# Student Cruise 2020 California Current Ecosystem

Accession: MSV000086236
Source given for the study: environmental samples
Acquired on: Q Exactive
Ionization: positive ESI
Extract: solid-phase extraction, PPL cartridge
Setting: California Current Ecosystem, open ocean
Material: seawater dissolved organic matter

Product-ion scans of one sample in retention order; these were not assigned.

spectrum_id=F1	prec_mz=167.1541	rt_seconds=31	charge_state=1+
84.9602 = 100.0
102.9706 = 27.4
120.9810 = 18.2
143.9967 = 6.6
167.1542 = 74.6
END

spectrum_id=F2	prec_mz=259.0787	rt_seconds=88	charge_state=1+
81.0339 = 3.6
83.0495 = 3.5
84.0450 = 3.7
86.0606 = 3.2
93.0704 = 3.6
95.0496 = 3.9
109.0651 = 3.6
110.0602 = 4.0
111.0442 = 3.3
126.0551 = 5.0
128.0711 = 3.9
130.0866 = 4.6
138.0548 = 5.4
151.0752 = 4.2
199.1083 = 3.9
241.1165 = 7.7
242.1027 = 3.4
259.0786 = 100.0
END

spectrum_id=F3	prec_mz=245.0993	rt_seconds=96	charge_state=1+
81.0341 = 2.2
83.0496 = 3.4
95.0496 = 2.6
97.0288 = 2.2
99.0446 = 2.5
107.0496 = 2.3
110.0604 = 2.6
111.0446 = 3.3
125.0602 = 2.4
128.0711 = 2.1
138.0550 = 3.2
142.0502 = 3.9
146.0814 = 4.3
153.0548 = 2.9
167.0698 = 2.6
181.0494 = 2.4
227.1410 = 2.3
245.0989 = 100.0
END

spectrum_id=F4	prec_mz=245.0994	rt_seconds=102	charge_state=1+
84.0451 = 2.7
95.0497 = 2.9
99.0447 = 2.6
110.0602 = 2.6
111.0446 = 4.4
125.0599 = 2.8
138.0553 = 2.4
139.0393 = 2.6
140.1069 = 3.2
142.0501 = 4.4
146.0816 = 3.9
153.0549 = 3.0
154.0862 = 2.3
163.0756 = 2.5
167.0702 = 2.8
170.0810 = 2.2
182.0821 = 2.4
245.0993 = 100.0
END

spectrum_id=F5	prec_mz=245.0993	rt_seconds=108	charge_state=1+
79.0549 = 2.6
83.0497 = 4.2
86.0968 = 3.2
95.0495 = 3.3
99.0444 = 4.3
110.0602 = 3.5
111.0444 = 4.4
112.0764 = 2.7
121.0647 = 2.9
140.1071 = 3.7
142.0501 = 4.7
146.0811 = 5.9
153.0548 = 3.1
163.0755 = 2.7
167.0698 = 3.0
177.0945 = 2.6
227.0823 = 4.1
245.0991 = 100.0
END

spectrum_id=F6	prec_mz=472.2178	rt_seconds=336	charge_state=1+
331.1544 = 57.7
341.1385 = 64.6
345.1339 = 60.9
359.1122 = 56.9
359.1492 = 95.4
373.1662 = 66.5
377.1224 = 77.0
377.1607 = 69.6
387.1476 = 63.9
391.1806 = 88.0
401.1571 = 58.9
405.1164 = 63.2
405.1617 = 78.1
419.1746 = 93.6
423.1289 = 68.3
437.1395 = 80.1
437.1915 = 100.0
472.2144 = 90.3
END

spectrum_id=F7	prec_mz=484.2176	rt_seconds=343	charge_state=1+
311.1279 = 34.7
325.1436 = 38.5
329.1391 = 35.7
343.1171 = 34.2
343.1546 = 44.7
353.1384 = 38.4
357.1337 = 33.7
371.1500 = 52.2
385.1668 = 42.8
389.1143 = 39.1
389.1638 = 55.3
399.1461 = 37.0
403.1799 = 65.9
417.1594 = 62.2
421.1867 = 34.7
431.1698 = 82.7
449.1856 = 100.0
467.2015 = 34.4
END

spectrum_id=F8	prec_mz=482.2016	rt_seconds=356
93.0704 = 40.7
107.0858 = 45.2
135.0805 = 43.0
323.1281 = 35.0
327.1226 = 35.3
341.1388 = 46.0
355.1540 = 38.3
369.1305 = 41.2
387.1420 = 53.8
401.1568 = 58.2
415.1338 = 55.0
419.1687 = 48.5
429.1531 = 50.1
429.2026 = 37.6
433.1470 = 54.1
447.1559 = 100.0
447.2093 = 43.7
465.1719 = 46.6
END

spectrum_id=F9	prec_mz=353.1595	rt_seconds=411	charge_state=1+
119.0856 = 17.0
145.1011 = 17.4
159.1168 = 19.2
173.0959 = 23.7
187.1117 = 22.1
201.0909 = 23.7
215.1065 = 31.3
229.1222 = 25.6
233.1168 = 22.3
243.1012 = 20.2
247.1331 = 17.9
257.1171 = 20.6
261.1116 = 19.9
275.1276 = 29.4
293.1382 = 17.8
303.1220 = 18.4
335.1476 = 20.3
353.1568 = 100.0
END

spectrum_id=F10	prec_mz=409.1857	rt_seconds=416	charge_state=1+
109.0649 = 64.8
119.0856 = 64.8
157.1010 = 68.3
201.0906 = 72.3
211.1117 = 70.6
215.1069 = 65.5
229.1220 = 82.6
253.1226 = 72.3
257.1165 = 64.9
271.1330 = 90.4
285.1487 = 75.5
299.1279 = 78.2
313.1433 = 97.7
331.1543 = 100.0
345.1702 = 68.1
359.1498 = 73.2
373.1632 = 70.3
391.1726 = 80.1
END

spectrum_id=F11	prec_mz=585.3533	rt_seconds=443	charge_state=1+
79.0548 = 5.8
93.0705 = 10.4
95.0495 = 8.0
95.0860 = 6.5
105.0703 = 10.2
107.0858 = 6.5
109.0650 = 6.8
119.0858 = 6.7
133.0651 = 7.3
135.0805 = 6.1
150.0906 = 8.6
178.1223 = 10.0
246.2216 = 10.4
318.2426 = 7.9
485.3357 = 9.7
535.3149 = 8.6
553.3264 = 7.6
585.3514 = 100.0
END

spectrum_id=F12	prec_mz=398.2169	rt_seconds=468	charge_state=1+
104.1074 = 60.0
121.0650 = 89.3
229.1228 = 48.7
243.1017 = 52.0
243.1381 = 49.5
257.1541 = 49.2
285.1488 = 67.7
303.1231 = 61.4
303.1596 = 77.1
307.1546 = 65.0
317.1752 = 50.9
331.1543 = 78.9
345.1703 = 50.8
349.1278 = 67.6
349.1653 = 76.9
363.1423 = 51.7
363.1809 = 100.0
381.1917 = 68.4
END

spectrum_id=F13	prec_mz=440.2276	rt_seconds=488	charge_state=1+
107.0859 = 37.6
181.1222 = 42.5
267.1382 = 43.8
271.1328 = 40.4
285.1484 = 54.2
299.1645 = 40.6
313.1433 = 66.1
327.1591 = 56.1
331.1537 = 51.7
345.1696 = 91.7
359.1855 = 36.7
363.1816 = 36.6
373.1644 = 88.2
387.1788 = 44.2
391.1783 = 99.3
405.1905 = 100.0
423.2074 = 52.7
440.2254 = 63.7
END

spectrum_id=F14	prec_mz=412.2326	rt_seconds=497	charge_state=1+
257.1169 = 51.6
285.1118 = 56.0
285.1482 = 43.6
299.1636 = 56.9
303.1222 = 58.1
303.1588 = 65.5
317.1377 = 71.3
317.1747 = 77.8
327.1582 = 43.1
335.1481 = 59.1
345.1321 = 47.8
345.1694 = 100.0
363.1422 = 86.2
363.1805 = 87.4
377.1565 = 49.4
377.1960 = 72.1
395.1672 = 51.9
395.2078 = 42.1
END

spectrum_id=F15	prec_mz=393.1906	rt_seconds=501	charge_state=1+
105.0702 = 48.5
107.0858 = 53.0
119.0857 = 48.3
145.1012 = 56.1
157.1013 = 45.2
171.1165 = 49.4
227.1433 = 45.6
241.1228 = 58.7
255.1380 = 57.2
269.1535 = 48.2
283.1328 = 49.1
297.1479 = 50.3
301.1437 = 53.3
315.1591 = 67.1
343.1538 = 54.6
361.1642 = 59.3
375.1788 = 48.8
393.1895 = 100.0
END

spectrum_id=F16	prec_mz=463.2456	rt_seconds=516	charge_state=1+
79.0548 = 51.4
81.0704 = 100.0
91.0547 = 84.7
93.0704 = 81.7
95.0497 = 63.8
95.0860 = 72.0
105.0704 = 67.2
107.0861 = 68.5
109.0652 = 63.1
109.1016 = 54.6
119.0857 = 85.7
121.0289 = 60.7
131.0857 = 63.9
133.1011 = 95.2
135.0804 = 50.7
145.1014 = 71.6
159.1168 = 83.8
161.0959 = 51.8
END

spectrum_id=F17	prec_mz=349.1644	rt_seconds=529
95.0859 = 37.6
107.0858 = 41.1
119.0857 = 48.9
145.1012 = 39.8
187.1122 = 39.9
211.1121 = 46.5
229.1225 = 56.1
243.1404 = 38.5
257.1172 = 37.0
271.1330 = 51.9
271.1692 = 38.8
275.1477 = 39.4
289.1431 = 48.6
299.1637 = 38.9
329.7362 = 100.0
330.2381 = 40.6
331.1904 = 49.5
349.1625 = 91.7
END

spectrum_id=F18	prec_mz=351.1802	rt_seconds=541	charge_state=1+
95.0861 = 51.8
119.0857 = 51.9
133.1012 = 54.8
145.1012 = 51.9
171.1168 = 61.2
199.1117 = 61.7
213.1273 = 80.1
231.1377 = 63.8
241.1221 = 83.9
245.1176 = 70.0
259.1333 = 94.1
273.1487 = 100.0
273.1849 = 57.8
287.1281 = 53.2
301.1437 = 74.6
319.1537 = 79.7
333.1697 = 51.8
351.1790 = 86.6
END

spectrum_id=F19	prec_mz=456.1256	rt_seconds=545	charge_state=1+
93.0706 = 33.6
105.0703 = 40.7
107.0857 = 38.5
119.0857 = 34.3
133.1013 = 38.5
143.0856 = 38.0
145.1012 = 34.3
241.1228 = 35.4
315.1588 = 34.5
329.1382 = 45.9
329.1750 = 39.5
347.1489 = 41.9
361.1634 = 39.7
384.1722 = 35.0
389.1540 = 37.9
389.2022 = 36.5
407.1636 = 59.2
420.1497 = 100.0
END

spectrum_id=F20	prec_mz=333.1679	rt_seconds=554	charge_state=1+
107.0857 = 19.6
119.0857 = 16.8
135.0805 = 15.1
145.1014 = 15.1
157.1012 = 16.2
159.1168 = 14.5
171.1168 = 17.5
185.1326 = 15.7
199.1119 = 20.5
213.1275 = 23.1
227.1425 = 15.3
241.1226 = 19.1
255.1380 = 19.3
259.1329 = 15.5
273.1492 = 21.3
301.1438 = 22.0
315.1961 = 22.0
333.1684 = 100.0
END

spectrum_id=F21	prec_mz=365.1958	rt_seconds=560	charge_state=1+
95.0860 = 63.3
107.0858 = 80.0
119.0858 = 69.3
133.1012 = 73.6
145.1016 = 62.2
157.1012 = 70.4
171.1169 = 61.6
199.1118 = 70.5
213.1269 = 87.9
227.1069 = 67.7
227.1434 = 66.1
245.1537 = 61.0
255.1382 = 83.5
273.1484 = 80.6
287.1643 = 100.0
315.1591 = 76.2
333.1702 = 90.5
365.2005 = 70.3
END

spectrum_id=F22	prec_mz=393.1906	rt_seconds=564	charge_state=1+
81.0705 = 57.8
95.0860 = 55.2
105.0702 = 52.5
107.0858 = 51.4
119.0858 = 60.3
133.1012 = 52.5
147.0806 = 45.2
157.1011 = 50.6
171.1164 = 49.7
211.1698 = 45.3
213.1268 = 47.3
241.1227 = 55.6
255.1384 = 55.4
287.1643 = 47.2
301.1437 = 56.1
315.1595 = 64.3
361.1641 = 52.5
393.1888 = 100.0
END

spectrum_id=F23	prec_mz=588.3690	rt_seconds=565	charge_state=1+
81.0705 = 5.9
93.0704 = 5.9
95.0495 = 6.9
105.0706 = 5.6
107.0860 = 6.2
109.0651 = 6.5
119.0860 = 5.8
121.0649 = 8.1
121.1017 = 6.0
133.1018 = 5.9
135.0809 = 6.3
145.1015 = 6.0
165.0913 = 6.0
172.1111 = 6.7
181.0864 = 8.1
214.1259 = 11.4
310.2530 = 11.3
588.3701 = 100.0
END

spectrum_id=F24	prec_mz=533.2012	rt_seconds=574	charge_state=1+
79.0548 = 48.1
81.0706 = 61.8
93.0704 = 100.0
95.0498 = 53.2
95.0860 = 75.2
105.0702 = 62.5
107.0860 = 70.4
109.0652 = 50.0
119.0859 = 70.3
121.0652 = 46.3
121.1014 = 49.3
123.0809 = 54.3
133.1017 = 52.3
147.0805 = 49.2
159.1171 = 46.1
161.0963 = 46.7
173.0963 = 45.4
497.3470 = 52.2
END

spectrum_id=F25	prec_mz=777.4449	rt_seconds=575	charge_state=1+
81.0706 = 8.8
91.9501 = 8.4
93.0706 = 13.7
95.0496 = 9.9
105.0702 = 7.8
107.0860 = 16.8
119.0858 = 9.5
121.1013 = 9.5
129.0702 = 8.5
133.1015 = 14.8
135.0803 = 7.4
145.1011 = 7.6
147.0804 = 8.6
149.0967 = 8.0
175.0748 = 7.4
347.7127 = 7.8
502.9439 = 7.8
777.4496 = 100.0
END

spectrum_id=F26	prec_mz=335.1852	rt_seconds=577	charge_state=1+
105.0703 = 54.8
107.0859 = 64.5
109.0651 = 53.8
119.0857 = 59.3
145.1011 = 59.3
159.1169 = 57.2
171.1168 = 51.3
187.1118 = 55.0
197.1325 = 55.7
215.1073 = 56.3
215.1429 = 57.8
243.1013 = 56.4
243.1377 = 80.1
257.1536 = 72.9
275.1643 = 73.9
303.1592 = 92.7
317.2108 = 52.3
335.1839 = 100.0
END

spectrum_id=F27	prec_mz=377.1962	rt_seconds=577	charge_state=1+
93.0703 = 33.7
95.0859 = 41.7
105.0703 = 43.3
107.0858 = 42.5
135.0805 = 35.0
145.1012 = 37.9
157.1009 = 36.0
171.1167 = 38.4
199.1120 = 38.5
225.1272 = 36.4
239.1429 = 36.7
257.1538 = 39.3
267.1381 = 39.3
285.1486 = 41.3
299.1642 = 51.5
327.1592 = 39.7
345.1691 = 59.9
377.1941 = 100.0
END

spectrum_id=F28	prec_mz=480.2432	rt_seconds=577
81.0706 = 27.1
93.0704 = 31.9
95.0500 = 27.2
95.0861 = 36.1
104.1075 = 29.1
105.0701 = 31.5
107.0859 = 29.6
109.1015 = 28.9
119.0858 = 32.9
121.1015 = 31.6
133.1011 = 34.4
145.1011 = 33.4
161.0959 = 29.0
171.1160 = 27.2
184.0735 = 56.0
413.1950 = 31.7
444.2674 = 46.2
480.2451 = 100.0
END

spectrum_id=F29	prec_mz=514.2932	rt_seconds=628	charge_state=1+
81.0705 = 100.0
91.0547 = 41.8
93.0702 = 58.3
95.0859 = 61.9
105.0702 = 48.7
107.0858 = 91.9
109.0650 = 56.7
109.1017 = 71.0
116.0707 = 67.0
119.0859 = 66.9
121.1011 = 62.8
125.0597 = 46.4
131.0856 = 55.4
133.1013 = 92.6
135.1169 = 42.8
145.1012 = 65.9
159.1166 = 50.0
161.0961 = 43.2
END

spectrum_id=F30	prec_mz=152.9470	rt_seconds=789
88.0047 = 12.7
88.9529 = 20.7
89.0025 = 100.0
97.0100 = 13.8
98.0077 = 67.0
100.0148 = 34.1
101.0113 = 12.1
102.0224 = 9.2
111.0808 = 8.6
111.9687 = 84.8
112.0185 = 15.6
115.9643 = 14.4
117.9598 = 48.9
118.9676 = 8.3
129.9793 = 18.4
130.0166 = 17.6
135.9701 = 28.6
140.9753 = 15.5
END
